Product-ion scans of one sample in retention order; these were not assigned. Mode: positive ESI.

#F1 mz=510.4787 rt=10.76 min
441.3925	999
442.3957	327
507.4385	152
507.9106	149
443.3962	109
508.6946	101
306.9642	93
172.1554	60
417.3242	57
313.3530	52
133.1183	50
389.3059	50
508.9472	50
215.1004	49
453.8730	49
444.4005	48
471.2052	47
155.0988	46

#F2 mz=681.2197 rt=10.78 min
593.4075	999
549.4024	384
594.4102	338
503.3560	258
550.4079	205
465.3300	153
481.3568	139
576.4019	132
607.4237	124
635.4249	107
679.6310	107
479.3446	103
597.4489	98
361.0883	94
649.4424	86
504.3559	83
565.3964	83
442.3983	82

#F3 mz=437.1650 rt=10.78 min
351.3497	999
434.4069	980
119.8667	885
434.3747	885
231.0374	848
435.3109	810
184.9272	791
225.9270	772
353.1873	754
337.8487	716
423.4078	678
263.1067	660
434.3199	660
435.3871	603
320.9330	546

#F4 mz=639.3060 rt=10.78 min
283.3264	999
569.4386	715
262.3036	637
604.8846	637
312.3818	607
637.5823	588
636.6079	568
632.0421	558
265.2284	539
365.0043	519
465.4479	519
558.9351	519
158.9921	470
229.0123	470
507.2790	470
509.3024	470
573.4720	470
637.6226	470

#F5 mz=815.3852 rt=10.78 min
813.6853	999
399.3017	686
226.9969	678
497.4178	643
266.0275	513
307.2051	486
130.0187	478
609.0420	478
655.5856	469
337.2966	460
547.4449	460
538.1818	426
121.1271	408
800.8849	408
150.1610	400
512.4959	400
580.0284	400
299.1291	391

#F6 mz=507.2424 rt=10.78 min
441.3935	999
442.3966	420
315.2195	132
469.4727	120
437.3294	115
436.3212	100
306.9645	96
305.2237	91
505.4603	91
459.3360	88
397.6865	83
352.3501	81
365.0658	81
459.3758	81
151.1419	76
458.3754	76
505.5281	74
443.3911	72

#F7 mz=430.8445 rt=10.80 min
226.9755	999
362.9636	97
149.0392	75
415.2946	70
429.3285	68
158.9836	62
429.2975	62
177.1299	61
91.0142	58
162.9857	58
275.1909	57
293.2060	57
311.3246	54
243.1498	53
391.0672	53
428.3753	51
429.2626	44
294.9629	41

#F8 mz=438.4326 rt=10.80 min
315.1857	999
133.1013	731
284.6992	719
186.1074	646
335.9158	621
434.3134	597
316.1938	573
421.7493	561
179.1297	524
329.2208	512
276.0432	475
371.1994	475
215.8391	463
76.9157	439
411.4699	439
436.3435	439
435.3298	317

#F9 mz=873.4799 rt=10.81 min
455.3610	999
441.3458	731
457.3202	326
442.3466	196
456.3612	175
226.9714	170
453.3471	148
265.9858	107
457.4085	97
315.1938	92
457.3675	87
566.9620	83
458.4150	79
443.3477	77
268.0061	68
458.3232	68
683.1825	64
294.9713	59

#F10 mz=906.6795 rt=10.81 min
441.3437	999
903.6628	490
904.6691	210
625.3294	124
158.9830	117
634.9447	117
226.9762	113
442.3460	112
443.3489	103
702.9302	95
317.2900	93
538.3087	93
227.9757	90
362.9651	90
571.4609	90
430.9620	88
492.2459	82
486.4137	79

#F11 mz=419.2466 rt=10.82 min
149.0224	999
275.1568	264
127.1473	242
150.0259	191
167.0322	173
293.1775	157
417.3660	146
301.0786	114
417.1461	108
156.1317	98
121.0280	96
298.2851	94
417.2524	83
128.1518	81
295.2106	77
417.1864	77
270.0617	73
294.1705	63

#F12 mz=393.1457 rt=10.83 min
158.9664	999
390.2882	623
254.9406	613
149.0251	564
367.7001	455
391.1810	445
391.3503	435
226.9472	406
120.9833	386
391.2165	376
353.1537	356
347.1852	346
391.2895	247

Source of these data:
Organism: Cyanobacteria
Mass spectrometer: maXis
Preparation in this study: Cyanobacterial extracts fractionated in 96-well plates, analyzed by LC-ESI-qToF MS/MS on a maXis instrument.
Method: LC-ESI-qToF MS/MS, maXis
Study: Cyanobacteria
